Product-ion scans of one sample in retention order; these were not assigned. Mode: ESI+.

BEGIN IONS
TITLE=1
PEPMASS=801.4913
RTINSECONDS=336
95.047 5
121.102 5
226.952 6
259.092 7
274.127 5
279.029 5
279.132 6
305.914 5
323.126 6
365.045 6
381.194 8
387.225 5
422.963 6
467.088 10
639.375 6
647.209 6
763.114 5
801.495 100
END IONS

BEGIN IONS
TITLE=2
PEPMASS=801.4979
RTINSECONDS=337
169.100 4
180.083 4
195.074 4
273.001 5
279.178 5
295.170 6
308.830 5
326.224 4
374.990 5
391.864 4
456.175 4
476.277 5
481.176 5
592.368 4
640.180 5
736.824 4
798.533 11
801.492 100
END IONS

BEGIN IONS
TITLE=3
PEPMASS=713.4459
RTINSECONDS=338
150.061 1
201.128 1
212.159 1
278.225 1
301.167 1
335.131 1
336.181 1
378.212 1
424.906 1
507.329 1
636.972 1
654.460 1
655.571 1
688.297 1
704.203 1
709.482 2
710.064 1
713.444 100
END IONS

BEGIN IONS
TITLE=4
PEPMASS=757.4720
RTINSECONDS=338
129.066 2
152.109 2
284.189 2
376.187 2
391.199 2
410.193 2
473.256 2
495.838 2
511.097 2
542.901 2
552.192 2
562.581 3
642.252 2
680.378 2
693.753 2
694.110 2
755.515 2
757.472 100
END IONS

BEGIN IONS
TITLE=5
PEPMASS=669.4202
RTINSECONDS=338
107.087 2
183.113 2
223.143 2
243.223 2
246.141 2
262.181 2
280.187 2
303.064 3
304.079 2
305.070 2
321.086 3
323.082 2
363.099 2
365.083 3
507.027 2
611.770 2
667.456 2
669.418 100
END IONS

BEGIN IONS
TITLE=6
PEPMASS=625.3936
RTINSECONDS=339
100.113 1
127.037 1
243.116 1
271.153 1
280.178 1
287.142 1
385.676 1
399.342 1
414.862 1
467.287 1
522.580 1
564.159 1
598.211 1
617.702 1
621.437 1
622.415 1
623.662 1
625.391 100
END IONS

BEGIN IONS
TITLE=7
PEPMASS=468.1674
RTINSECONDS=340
133.074 4
144.097 5
161.091 3
190.867 4
224.193 4
235.175 3
236.177 3
259.054 3
282.819 4
300.694 3
348.190 3
369.986 3
430.145 5
432.161 3
445.213 5
460.271 3
461.211 4
468.168 100
END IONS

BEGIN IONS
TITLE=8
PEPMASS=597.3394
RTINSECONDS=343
181.102 5
211.154 4
234.101 5
239.140 5
251.177 6
262.822 5
275.080 5
277.174 5
317.200 5
321.126 6
356.712 5
383.186 5
465.052 6
472.173 5
540.256 5
569.987 5
591.599 5
597.336 100
END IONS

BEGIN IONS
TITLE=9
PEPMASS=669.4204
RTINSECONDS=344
208.039 4
223.113 5
223.144 4
227.113 4
235.147 7
236.163 7
263.142 9
277.156 11
279.172 15
305.074 4
361.243 4
405.073 6
406.084 5
486.005 7
486.999 8
505.007 6
649.328 4
669.417 100
END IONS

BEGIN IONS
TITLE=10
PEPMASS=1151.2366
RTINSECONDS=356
142.078 8
241.191 8
293.145 12
310.155 9
322.011 8
337.171 8
361.231 20
362.244 13
365.136 100
365.216 8
366.137 30
367.144 11
367.182 8
421.235 12
468.163 11
472.196 8
667.143 11
808.077 10
END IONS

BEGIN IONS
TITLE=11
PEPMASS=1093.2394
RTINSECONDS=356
138.079 8
175.171 8
235.132 10
287.129 10
309.136 9
361.230 11
362.236 16
365.134 100
366.134 24
367.249 10
368.237 9
410.158 9
578.056 9
591.159 9
669.118 10
671.390 8
834.952 8
957.461 9
END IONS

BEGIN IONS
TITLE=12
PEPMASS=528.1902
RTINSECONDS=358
91.932 5
119.085 5
147.114 5
157.038 6
277.174 6
287.134 10
305.134 7
359.119 6
361.094 5
420.491 5
468.163 24
469.171 10
470.166 22
471.176 5
472.164 5
525.317 8
526.288 6
528.191 100
END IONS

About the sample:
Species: Cyanobacteria
Acquired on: maXis
Study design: A collection of cyanobacterial samples (plate 31) analysed by LC-MS/MS on a maXis instrument for GNPS molecular networking. Runs are fractions or extracts of different cyanobacterial strains, with no designed comparison between conditions.
Sample: method: maXis instrument
Data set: Cyanobacterial collection Plate31
